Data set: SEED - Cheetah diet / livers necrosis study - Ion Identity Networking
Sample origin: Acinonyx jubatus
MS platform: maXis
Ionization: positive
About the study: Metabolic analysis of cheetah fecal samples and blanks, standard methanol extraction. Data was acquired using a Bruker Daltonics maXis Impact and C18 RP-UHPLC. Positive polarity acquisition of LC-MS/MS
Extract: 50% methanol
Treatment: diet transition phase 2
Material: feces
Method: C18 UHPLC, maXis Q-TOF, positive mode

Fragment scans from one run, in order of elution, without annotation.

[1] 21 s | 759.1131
ms2 <- data.frame(mz = c(622.0306, 121.0642, 623.0292, 138.0909, 122.0665, 624.0386, 540.0062, 176.0671, 291.0698, 154.0870),
  intensity = c(100, 34, 19, 18, 5, 3, 3, 2, 2, 2))

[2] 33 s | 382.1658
ms2 <- data.frame(mz = c(184.0281, 202.0394, 220.0495, 283.0959, 156.0329, 174.0445, 301.1105, 203.0412, 138.0217, 84.9579, 221.0518, 192.0537, 185.0313, 130.0879, 255.1001, 70.0635, 367.1127, 175.0446, 206.0304, 186.0233, 170.0964),
  intensity = c(100, 94, 45, 11, 10, 10, 8, 8, 7, 7, 6, 6, 5, 4, 4, 3, 3, 3, 3, 3, 2))

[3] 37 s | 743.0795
ms2 <- data.frame(mz = c(622.0294, 644.0098, 105.0693, 623.0364, 122.0948, 122.0580, 645.0141, 602.0228),
  intensity = c(100, 69, 16, 15, 14, 12, 12, 4))

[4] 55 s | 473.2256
ms2 <- data.frame(mz = c(223.0706, 195.0774, 116.0692, 294.1469, 224.0721, 196.0788, 323.1432, 322.1422, 128.0671, 233.1433),
  intensity = c(100, 46, 12, 12, 11, 6, 6, 5, 5, 5))

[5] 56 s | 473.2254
ms2 <- data.frame(mz = c(223.0718, 195.0758, 116.0709, 294.1431, 322.1409, 224.0784, 196.0789, 161.0700, 70.0651, 213.0841, 149.0687, 232.1441, 276.1342),
  intensity = c(100, 71, 18, 12, 10, 8, 7, 5, 5, 4, 4, 4, 4))

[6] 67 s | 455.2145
ms2 <- data.frame(mz = c(223.0711, 195.0769, 116.0711, 224.0733, 196.0801, 294.1454, 322.1414, 122.0604, 161.0680, 167.0811, 213.0908, 117.0718, 149.0698),
  intensity = c(100, 79, 25, 24, 13, 11, 8, 4, 4, 4, 4, 3, 3))

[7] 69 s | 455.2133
ms2 <- data.frame(mz = c(223.0716, 195.0763, 294.1437, 224.0732, 116.0696, 196.0800, 322.1409, 225.0750, 260.1346, 70.0641, 167.0819, 232.1418, 122.0581, 295.1464, 213.0910),
  intensity = c(100, 75, 14, 13, 11, 6, 6, 4, 4, 4, 3, 3, 3, 3, 2))

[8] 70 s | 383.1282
ms2 <- data.frame(mz = c(223.0284, 225.0261, 221.0122, 241.0383, 239.0239, 224.0324, 243.0332, 159.0906, 222.0119),
  intensity = c(100, 31, 30, 24, 17, 9, 8, 7, 4))

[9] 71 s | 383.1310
ms2 <- data.frame(mz = c(223.0289, 221.0143, 225.0283, 241.0376, 224.0320, 239.0245, 159.0904, 144.0798, 243.0367, 240.0220),
  intensity = c(100, 47, 42, 24, 16, 13, 12, 7, 5, 4))

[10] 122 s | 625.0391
ms2 <- data.frame(mz = c(622.0292, 623.0320, 540.0067, 477.9914, 558.0178, 393.9720, 475.9931, 455.9870, 413.9752, 541.0099, 331.9540, 415.9735),
  intensity = c(100, 18, 11, 4, 3, 2, 2, 2, 1, 1, 1, 1))

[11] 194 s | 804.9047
ms2 <- data.frame(mz = c(588.3132, 233.1656, 489.2812, 517.2745, 475.2324, 328.1635, 257.1240, 546.2871, 788.4343, 689.3558, 404.1931, 418.2316, 219.1337, 229.1278, 528.2815, 361.2282, 447.2361, 429.2093, 472.2599, 411.2003, 318.1835, 325.1865, 560.3230, 186.0869, 261.1602, 300.1699, 372.1868, 400.2226, 446.2472, 570.3046, 671.3440, 173.0916, 301.1528, 287.1771, 589.3162, 490.2818),
  intensity = c(100, 68, 65, 63, 62, 58, 58, 49, 48, 47, 42, 39, 36, 36, 34, 34, 33, 32, 32, 32, 31, 26, 26, 26, 26, 26, 26, 25, 25, 24, 23, 22, 22, 22, 22, 20))

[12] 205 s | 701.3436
ms2 <- data.frame(mz = c(293.0956, 267.1157, 220.1337, 248.1282, 406.1772, 159.0578, 245.1865, 104.0525, 294.0968, 86.0957, 275.1395, 302.1523, 221.1366, 407.1851, 537.2748, 538.2786, 189.0704, 555.2838, 132.1013, 265.1006, 225.1583, 268.1163, 162.0548, 644.0148, 201.0700, 276.0657, 269.1131, 136.0766, 222.0933, 283.1122, 247.1435, 274.1579, 309.1275, 271.1636, 217.0986, 248.0748),
  intensity = c(100, 38, 29, 27, 25, 24, 24, 16, 16, 13, 9, 8, 8, 8, 8, 7, 7, 7, 6, 6, 6, 6, 5, 5, 5, 5, 5, 4, 4, 4, 4, 4, 3, 3, 3, 3))

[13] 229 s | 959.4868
ms2 <- data.frame(mz = c(430.2315, 431.2318, 313.1489, 295.1421, 246.1437, 413.2063, 333.1839, 229.1180, 543.3219, 758.3956, 216.0974, 314.1498, 758.4473, 601.2592, 870.3943, 214.1146, 262.1178, 316.1529, 697.2863, 228.1329, 871.4910, 337.0981),
  intensity = c(100, 21, 18, 13, 12, 11, 8, 8, 7, 7, 6, 6, 6, 6, 6, 5, 5, 5, 5, 5, 4, 4))

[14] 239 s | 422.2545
ms2 <- data.frame(mz = c(165.0903, 295.1443, 296.1463, 422.2524, 166.0946, 126.0900, 130.0661, 85.0273, 221.1105, 369.2506, 243.1343, 351.2308, 137.0934, 197.1280, 257.1897, 323.2359, 160.0793, 420.2195),
  intensity = c(100, 87, 22, 17, 10, 8, 7, 7, 7, 6, 6, 6, 5, 5, 5, 5, 5, 5))

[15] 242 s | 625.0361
ms2 <- data.frame(mz = c(622.0289, 623.0321, 540.0068, 477.9901, 558.0161, 393.9721, 475.9952, 455.9883, 541.0092, 413.9773, 415.9755),
  intensity = c(100, 17, 11, 5, 4, 3, 2, 2, 2, 1, 1))

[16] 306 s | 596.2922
ms2 <- data.frame(mz = c(596.2938, 594.2792, 578.2859, 576.2820, 545.2703, 582.2548),
  intensity = c(100, 36, 7, 6, 5, 4))

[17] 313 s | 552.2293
ms2 <- data.frame(mz = c(413.2348, 511.2025, 529.2118, 493.1941, 395.2269, 431.2496, 547.2231, 512.2071, 530.2177, 414.2401, 396.2311, 494.1964, 495.1887, 513.2011, 432.2488, 548.2256, 531.2153, 449.2643, 357.2793, 397.2366, 514.2010, 417.1283, 319.1564, 465.2563, 147.1174),
  intensity = c(100, 95, 95, 81, 59, 34, 26, 24, 22, 21, 18, 17, 13, 13, 8, 7, 7, 7, 7, 5, 5, 5, 5, 5, 5))

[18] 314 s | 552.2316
ms2 <- data.frame(mz = c(511.2036, 529.2138, 413.2378, 493.1938, 395.2260, 431.2453, 512.2073, 547.2239, 414.2388, 530.2161, 432.2491, 396.2289, 494.1953, 531.2177, 513.2041, 357.2764, 449.2539, 495.1925, 135.1196, 548.2286, 495.2339, 415.2463, 417.1200, 436.2616, 149.1403, 496.2102, 358.2824, 399.1113),
  intensity = c(100, 87, 78, 70, 53, 33, 25, 24, 20, 17, 16, 13, 11, 9, 9, 7, 7, 6, 5, 5, 4, 4, 4, 4, 4, 4, 4, 3))

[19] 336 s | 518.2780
ms2 <- data.frame(mz = c(431.2473, 413.2382, 449.2578, 465.2508, 447.2419, 467.2657, 429.2331, 432.2495, 450.2596, 395.2257, 414.2397, 468.2714, 430.2336, 466.2518, 495.2598, 448.2459, 477.2528, 463.2363, 396.2347, 411.2163, 451.2592, 496.2723, 464.2432, 415.2350, 433.2503, 357.2764, 469.2372, 417.2344, 427.1904),
  intensity = c(100, 88, 80, 65, 58, 56, 32, 29, 26, 24, 23, 17, 15, 15, 11, 10, 9, 8, 8, 8, 8, 7, 6, 5, 5, 5, 4, 4, 4))

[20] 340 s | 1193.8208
ms2 <- data.frame(mz = c(413.2670, 414.2704, 803.5426, 804.5467, 605.3970, 415.2731, 605.8986, 431.2776, 805.5478, 606.4005),
  intensity = c(100, 26, 14, 7, 4, 4, 3, 3, 2, 2))

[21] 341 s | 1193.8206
ms2 <- data.frame(mz = c(413.2669, 414.2700, 411.2510, 803.5421, 804.5470, 412.2575, 415.2730, 431.2765, 801.5257, 805.5453, 802.5284, 432.2828),
  intensity = c(100, 24, 12, 11, 6, 3, 3, 3, 3, 2, 2, 1))

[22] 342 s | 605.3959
ms2 <- data.frame(mz = c(426.2529, 408.2421, 426.7545, 445.2264, 408.7438, 417.2475, 409.2484, 427.2157, 325.2529, 427.2549, 371.2596, 417.7489, 400.2460, 418.2518, 409.7517, 446.2303, 353.2488, 463.2387, 326.2563, 372.2624, 428.2199, 400.7448, 355.2636, 411.2502, 418.7551, 427.7581, 410.2505, 428.2524, 335.2371, 603.3795, 309.2578, 401.2502, 447.2330, 147.1175, 354.2518, 373.2670),
  intensity = c(100, 63, 55, 38, 36, 35, 32, 25, 22, 20, 19, 18, 13, 12, 12, 11, 9, 7, 6, 6, 6, 5, 5, 5, 5, 5, 4, 4, 4, 3, 3, 3, 3, 3, 3, 2))

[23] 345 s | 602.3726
ms2 <- data.frame(mz = c(426.2510, 445.2280, 426.7570, 408.2429, 417.2506, 427.2133, 408.7447, 409.2518, 371.2575, 411.2540, 446.2276, 325.2504, 427.2599, 355.2594, 417.7520, 463.2332, 353.2466, 418.2546, 326.2542, 400.2431, 464.2449, 400.7537, 418.7508, 427.7590, 335.2439, 410.2561, 428.2123, 409.7526, 429.2345, 447.2155, 245.1502, 428.2446, 436.2198, 372.2606),
  intensity = c(100, 63, 58, 57, 38, 32, 23, 23, 19, 18, 16, 14, 11, 11, 10, 9, 9, 8, 7, 7, 6, 6, 6, 5, 5, 5, 5, 4, 4, 4, 4, 4, 4, 4))

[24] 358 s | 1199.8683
ms2 <- data.frame(mz = c(415.2825, 416.2860, 807.5742, 413.2671, 433.2929, 808.5780, 414.2706, 417.2889, 434.2966, 809.5804, 357.2793, 608.4193, 608.9220),
  intensity = c(100, 27, 20, 18, 14, 11, 5, 4, 3, 3, 2, 2, 1))

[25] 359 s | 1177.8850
ms2 <- data.frame(mz = c(357.2796, 358.2828, 375.2898, 785.5924, 786.5958, 339.2690, 376.2930, 359.2859, 767.5817, 373.2742, 393.3007, 787.5986, 340.2720, 355.2649, 768.5858, 783.5767),
  intensity = c(100, 26, 18, 13, 7, 6, 5, 3, 3, 2, 2, 2, 2, 2, 1, 1))

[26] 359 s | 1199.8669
ms2 <- data.frame(mz = c(415.2823, 413.2666, 416.2863, 807.5740, 414.2700, 433.2932, 808.5775, 417.2887, 434.2962, 809.5784, 357.2792, 805.5558, 608.4171, 608.9191),
  intensity = c(100, 53, 24, 17, 15, 14, 9, 4, 4, 3, 2, 2, 2, 1))

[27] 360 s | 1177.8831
ms2 <- data.frame(mz = c(357.2796, 358.2831, 375.2892, 373.2743, 785.5919, 355.2639, 339.2695, 376.2935, 783.5777, 374.2773, 786.5970, 359.2864, 784.5804, 356.2676, 393.3008, 340.2734, 767.5814, 765.5693, 337.2542, 787.6005, 766.5679),
  intensity = c(100, 31, 16, 12, 8, 7, 6, 5, 4, 4, 4, 4, 3, 3, 2, 2, 2, 1, 1, 1, 1))

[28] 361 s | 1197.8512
ms2 <- data.frame(mz = c(413.2665, 415.2815, 414.2707, 416.2865, 807.5720, 433.2957, 805.5518, 357.2795, 806.5532, 410.2565, 808.5753, 410.7600, 417.2907, 804.5380, 358.2843, 434.2954),
  intensity = c(100, 31, 25, 7, 4, 4, 2, 2, 2, 2, 2, 2, 1, 1, 1, 1))

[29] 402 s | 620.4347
ms2 <- data.frame(mz = c(540.0063, 477.9895, 558.0185, 393.9719, 475.9939, 455.9891, 413.9752, 415.9721, 331.9553, 541.0081, 289.9451, 457.9811, 351.9629, 373.9611, 269.9365, 287.9457, 395.9637, 559.0154, 353.9487, 478.9840, 291.9368, 186.9637, 290.9272, 248.9184, 416.9564, 476.9993, 311.9506, 125.9902, 309.9514, 336.9480, 352.9453, 274.9347, 329.9523, 229.9207, 267.9387, 247.9317),
  intensity = c(100, 40, 37, 23, 22, 20, 14, 12, 11, 11, 9, 9, 6, 5, 5, 5, 5, 4, 4, 4, 4, 3, 3, 3, 3, 3, 3, 3, 3, 3, 3, 3, 3, 3, 3, 3))

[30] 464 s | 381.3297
ms2 <- data.frame(mz = c(381.3279, 129.0473, 363.3191, 111.0368, 145.0420),
  intensity = c(100, 18, 16, 14, 14))
